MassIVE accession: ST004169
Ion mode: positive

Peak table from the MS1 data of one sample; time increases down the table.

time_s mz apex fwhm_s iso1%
587 121.076 5.2e4 16 -
587 230.139 5.2e4 151 -
587 262.139 4.8e4 16 -
587 236.076 4.0e4 12 -
587 153.041 3.9e4 16 -
587 100.040 3.8e4 84 -
587 126.066 3.5e4 66 -
587 309.087 2.8e4 34 -
587 379.091 2.6e4 10 -
587 187.144 2.4e4 51 -
589 152.057 7.4e5 16 5
589 727.122 7.7e4 12 -
589 140.143 6.9e4 10 -
589 871.059 3.9e4 8 -
589 196.126 3.7e4 90 -
589 254.160 3.5e4 20 -
589 768.067 3.2e4 10 -
589 279.159 2.7e4 42 -
589 256.154 2.4e4 53 -
589 249.206 2.4e4 42 -
589 171.101 2.3e4 32 -
589 193.134 2.3e4 35 -
591 82.053 1.9e5 16 -
591 323.144 1.6e5 16 22
591 243.074 1.4e5 26 -
591 529.969 5.4e4 12 -
591 486.041 5.2e4 10 -
591 409.138 4.4e4 12 -
591 546.998 3.2e4 16 -
591 336.148 3.2e4 12 -
591 202.144 2.9e4 14 -
591 153.066 2.7e4 72 -
593 122.097 5.2e5 24 -
593 104.071 3.4e5 16 7
593 139.018 2.4e5 82 -
593 154.044 2.0e5 67 -
593 353.155 1.7e5 24 23
593 171.185 1.6e5 48 -
593 570.998 1.2e5 14 28
593 335.144 8.0e4 20 -
593 538.083 7.0e4 12 -
593 554.164 4.3e4 14 -
593 254.033 4.0e4 12 -
593 139.086 3.7e4 60 -
593 212.105 3.5e4 16 -
593 225.123 3.1e4 26 -
593 258.110 3.1e4 42 -
593 672.223 3.0e4 10 -
593 97.992 2.7e4 64 -
593 179.107 2.5e4 40 -
593 127.050 2.4e4 48 -
593 76.040 2.3e4 61 -
593 207.159 2.1e4 22 -
593 166.046 2.1e4 28 -
593 176.092 2.1e4 64 -
593 126.103 2.1e4 52 -
593 123.058 1.7e4 10 -
593 214.180 1.7e4 31 -
595 129.077 2.8e5 12 -
595 141.113 2.1e5 10 -
595 525.029 8.6e4 16 -
595 273.144 8.1e4 20 -
595 427.094 6.2e4 12 -
595 276.155 5.9e4 16 -
595 261.037 5.6e4 12 -
595 278.063 5.5e4 12 -
595 164.128 4.5e4 20 -
595 270.148 4.4e4 56 -
595 484.122 4.0e4 12 -
595 96.064 3.2e4 52 -
595 319.080 2.9e4 12 -
595 427.157 2.9e4 12 -
595 125.096 2.7e4 24 -
595 113.091 2.6e4 64 -
597 302.054 5.2e5 16 18
597 291.155 1.6e5 20 17
597 312.175 9.4e4 26 -
597 438.117 7.8e4 14 -
597 284.043 7.3e4 16 -
597 418.192 6.0e4 12 -
597 207.124 3.4e4 145 -
597 784.582 2.8e4 44 -
597 164.092 2.5e4 12 -
597 168.138 2.4e4 76 -
597 140.011 2.2e4 14 -
597 333.058 1.7e4 16 -
599 81.045 6.5e5 68 -
599 290.098 3.1e5 24 15
599 124.087 2.5e5 28 -
599 654.060 6.2e4 14 -
599 246.133 5.6e4 32 -
599 218.138 4.2e4 42 -
599 520.253 3.1e4 20 -
599 375.114 3.0e4 10 -
599 174.112 2.9e4 58 -
599 622.034 2.9e4 10 -
599 195.088 2.0e4 22 -
599 260.185 2.0e4 12 -
599 85.077 1.7e4 26 -
600 372.544 6.5e4 18 -
600 317.109 6.2e4 20 -
600 160.097 5.9e4 70 -
600 82.675 5.3e4 12 -
600 296.080 4.9e4 14 -
600 110.060 4.7e4 76 -
600 308.108 4.6e4 22 -
600 334.124 3.9e4 12 -
600 410.086 3.7e4 12 -
600 188.176 2.8e4 14 -
600 216.123 2.6e4 108 -
600 141.091 2.5e4 58 -
600 162.984 2.3e4 34 -
600 316.175 1.8e4 24 -
600 212.128 1.7e4 16 -
602 140.143 2.3e5 14 -
602 117.102 1.2e5 22 -
602 118.082 3.1e4 72 -
602 313.176 2.5e4 30 -
602 188.092 2.3e4 36 -
602 115.076 2.2e4 24 -
602 120.091 1.8e4 16 -
604 86.097 2.0e5 26 -
604 308.080 9.1e4 12 -
604 256.175 3.0e4 86 -
604 331.147 2.7e4 30 -
604 319.113 2.6e4 14 -
604 278.099 2.5e4 8 -
604 181.097 2.2e4 30 -
604 168.102 2.1e4 20 -
604 166.107 2.0e4 78 -
604 70.065 2.0e4 8 -
606 277.103 3.2e5 14 15
606 139.075 8.1e4 42 -
606 418.156 5.2e4 10 -
606 102.067 4.5e4 40 -
606 394.091 2.7e4 12 -
606 255.206 2.6e4 22 -
606 214.143 2.4e4 50 -
606 462.194 2.3e4 10 -
606 206.102 2.2e4 14 -
606 113.060 1.8e4 14 -
608 114.092 5.9e5 64 -
608 129.077 2.9e5 66 -
608 157.163 9.5e4 22 -
608 339.058 5.4e4 14 -
608 184.090 4.9e4 18 -
608 139.050 3.6e4 72 -
608 113.046 3.4e4 62 -
608 344.108 3.3e4 10 -
610 124.087 2.3e5 10 -
610 298.187 1.5e5 16 -
610 146.092 1.2e5 24 -
610 159.176 7.5e4 36 -
610 175.108 3.2e4 14 -
610 141.147 3.2e4 32 -
610 395.078 2.5e4 12 -
610 190.107 2.4e4 18 -
610 154.086 2.3e4 20 -
612 104.071 3.7e5 68 -
612 368.257 1.2e5 36 19
612 209.128 8.1e4 20 -
612 165.113 6.6e4 190 -
612 404.025 5.7e4 14 -
612 234.077 4.9e4 44 -
612 123.092 4.4e4 52 -
612 128.082 4.3e4 40 -
612 187.000 3.3e4 12 -
612 244.154 2.8e4 76 -
612 159.076 2.8e4 20 -
612 138.030 2.7e4 74 -
612 125.038 2.7e4 70 -
612 210.100 2.5e4 24 -
612 280.263 2.4e4 34 -
612 200.164 2.2e4 68 -
612 118.083 2.1e4 20 -
614 188.115 3.4e5 14 18
614 375.223 2.2e5 14 18
614 127.061 1.6e5 268 -
614 158.167 1.2e5 45 -
614 263.087 1.0e5 16 -
614 157.175 8.1e4 30 -
614 214.647 7.8e4 30 -
614 270.064 7.6e4 12 -
614 72.796 6.7e4 10 -
614 558.063 5.3e4 14 -
614 157.160 3.6e4 42 -
614 99.092 3.1e4 18 -
614 508.159 2.9e4 32 -
614 213.112 2.8e4 20 -
614 115.050 2.3e4 20 -
614 241.143 2.0e4 22 -
616 192.050 3.4e5 12 7
616 141.113 2.2e5 28 -
616 292.113 1.1e5 12 -
616 677.151 5.2e4 10 -
616 167.107 3.3e4 121 -
616 306.093 2.4e4 10 -
619 81.045 5.6e5 12 -
619 157.177 1.0e5 38 -
619 144.138 8.1e4 42 -
619 190.157 4.6e4 14 -
619 137.107 3.2e4 74 -
619 157.181 2.6e4 24 -
619 150.091 2.5e4 76 -
619 180.981 2.1e4 22 -
619 169.002 1.7e4 24 -
621 140.143 3.2e5 20 -
621 151.625 2.5e5 16 16
621 340.080 1.4e5 12 -
621 72.081 1.1e5 34 -
621 157.164 1.0e5 34 -
621 249.071 5.7e4 12 -
621 266.159 5.4e4 24 -
621 172.152 4.1e4 123 -
621 149.071 3.1e4 141 -
621 233.149 3.1e4 14 -
621 160.133 2.4e4 12 -
621 195.113 2.3e4 16 -
621 119.118 1.6e4 18 -
623 324.092 4.8e5 12 21
623 97.040 3.3e5 36 -
623 369.249 3.2e5 22 20
623 185.128 1.3e5 20 17
623 291.082 7.2e4 12 -
623 333.086 7.0e4 87 -
623 183.078 4.6e4 109 -
623 257.152 3.3e4 20 -
623 120.081 2.8e4 86 -
623 165.067 2.7e4 32 -
625 667.169 4.2e5 12 43
625 667.082 1.9e5 16 25
625 640.044 1.4e5 12 -
625 143.118 3.1e4 143 -
625 150.058 2.4e4 14 -
625 157.011 2.3e4 24 -
625 787.602 2.1e4 22 -
627 418.193 8.7e4 10 -
627 283.601 8.7e4 14 -
627 161.139 6.5e4 66 -
627 238.038 6.1e4 12 -
627 566.194 5.2e4 12 -
627 598.147 4.9e4 8 -
627 747.099 4.9e4 10 -
627 156.102 3.7e4 141 -
627 167.081 3.0e4 52 -
627 182.118 2.4e4 16 -
627 124.041 2.1e4 16 -
629 537.098 4.6e5 16 50
629 179.128 2.3e5 20 29
629 843.674 4.3e4 8 -
629 215.094 3.4e4 79 -
629 296.153 3.1e4 14 -
629 227.128 2.6e4 68 -
629 260.149 2.5e4 66 -
629 176.091 2.4e4 14 -
630 357.249 5.8e5 22 16
630 201.160 3.5e5 44 13
630 160.076 3.4e5 22 10
630 82.053 2.0e5 178 -
630 139.075 1.1e5 20 -
630 123.081 9.3e4 20 -
630 590.089 7.1e4 12 -
630 214.099 6.9e4 34 -
630 199.180 5.3e4 77 -
630 272.149 4.2e4 26 -
630 276.195 3.9e4 73 -
630 136.076 3.6e4 145 -
630 993.508 3.1e4 16 -
630 310.086 2.5e4 20 -
632 81.045 6.6e5 67 -
632 122.097 6.0e5 46 -
632 177.102 1.4e5 26 -
632 635.141 1.3e5 14 40
632 919.734 7.5e4 10 -
632 920.736 7.4e4 8 -
632 153.288 5.5e4 12 -
632 173.136 4.6e4 42 -
632 227.067 3.6e4 30 -
632 73.016 3.5e4 8 -
632 195.088 3.0e4 34 -
632 246.181 3.0e4 16 -
632 249.206 2.9e4 50 -
632 164.107 2.7e4 99 -
632 84.044 2.3e4 8 -
634 132.102 4.8e5 50 9
634 484.116 3.1e5 12 29
634 198.209 1.9e5 22 26
634 133.091 1.3e5 6 -
634 710.077 7.5e4 14 -
634 538.126 7.0e4 12 -
634 320.108 5.5e4 16 -
634 131.118 4.9e4 77 -
634 355.073 4.4e4 10 -
634 484.098 3.9e4 16 -
634 116.082 3.7e4 64 -
634 141.066 3.6e4 125 -
634 824.247 3.5e4 10 -
634 383.217 3.4e4 76 -
634 155.081 3.3e4 36 -
634 159.113 3.2e4 89 -
634 119.084 2.6e4 137 -
636 70.066 3.2e5 12 -
636 344.185 1.6e5 10 -
636 277.103 1.5e5 12 -
636 157.097 1.3e5 12 -
636 370.098 8.9e4 14 -
636 97.076 8.2e4 181 -
636 745.247 8.0e4 8 -
636 84.058 6.9e4 36 -
636 709.935 6.0e4 14 -
636 213.094 4.9e4 28 -
636 131.082 4.3e4 48 -
636 237.196 3.4e4 42 -
636 128.107 3.1e4 141 -
636 228.123 2.7e4 48 -
636 112.076 2.7e4 99 -
636 157.080 2.4e4 38 -
636 151.061 2.4e4 91 -
636 212.128 2.1e4 16 -
638 711.125 5.8e5 12 45
638 134.094 5.2e5 14 6
638 141.113 2.4e5 24 -
638 612.127 1.9e5 14 -
638 117.068 1.3e5 14 -
638 133.103 1.1e5 12 -
638 133.093 6.3e4 14 -
638 152.071 5.2e4 141 -
638 550.127 5.0e4 18 -
638 155.070 4.6e4 40 -
638 145.097 3.6e4 94 -
638 265.187 3.3e4 10 -
638 183.113 3.0e4 104 -
640 123.055 7.1e5 18 -
640 263.087 1.9e5 14 -
640 194.084 1.1e5 48 -
640 363.154 9.5e4 12 -
640 85.077 6.9e4 16 -
640 157.177 6.5e4 40 -
640 213.639 5.2e4 24 -
640 116.067 4.9e4 18 -
640 114.055 3.7e4 26 -
640 133.105 3.6e4 20 -
640 211.133 3.1e4 141 -
640 150.091 3.0e4 40 -
640 244.023 2.4e4 12 -
642 124.087 2.6e5 20 -
642 178.084 1.2e5 14 -
642 133.028 1.1e5 10 -
642 278.572 9.0e4 8 -
642 123.081 8.4e4 22 -
642 248.021 5.3e4 10 -
642 306.093 5.1e4 10 -
642 331.113 4.6e4 10 -
642 231.134 4.1e4 16 -
642 150.112 3.0e4 46 -
642 132.066 2.9e4 50 -
642 782.568 2.9e4 8 -
642 84.044 2.6e4 22 -
642 120.091 2.5e4 44 -
642 309.129 2.3e4 10 -
642 195.113 2.3e4 48 -
642 162.124 2.1e4 8 -
644 90.092 7.1e5 22 -
644 104.107 3.1e5 73 -
644 746.097 2.4e5 16 30
644 685.179 2.8e4 12 -
644 310.113 2.7e4 14 -
646 114.092 6.0e5 8 -
646 249.071 2.1e5 14 -
646 388.109 1.8e5 14 62
646 710.219 3.9e4 26 -
646 185.165 2.7e4 46 -
646 144.065 2.2e4 42 -
646 140.011 2.2e4 12 -
648 775.211 5.2e5 14 59
648 379.103 2.6e4 10 -
648 166.107 2.4e4 42 -
648 115.050 2.3e4 18 -
650 397.102 3.1e5 14 16
650 199.131 1.8e5 16 -
650 368.040 5.3e4 16 -
650 480.127 5.2e4 12 -
650 157.164 4.4e4 20 -
650 181.122 2.5e4 44 -
650 576.121 2.4e4 8 -
650 114.111 2.2e4 26 -
650 221.074 2.2e4 42 -
650 260.149 1.9e4 36 -
652 444.031 5.0e5 14 13
652 97.040 3.0e5 18 -
652 272.135 5.5e4 20 -
652 111.081 2.5e4 36 -
652 205.118 2.5e4 18 -
652 111.067 2.4e4 46 -
652 141.147 1.6e4 14 -
654 157.163 4.4e4 26 -
654 152.056 3.5e4 16 -
654 689.120 3.2e4 12 -
654 182.081 2.1e4 40 -
656 161.128 6.9e5 16 9
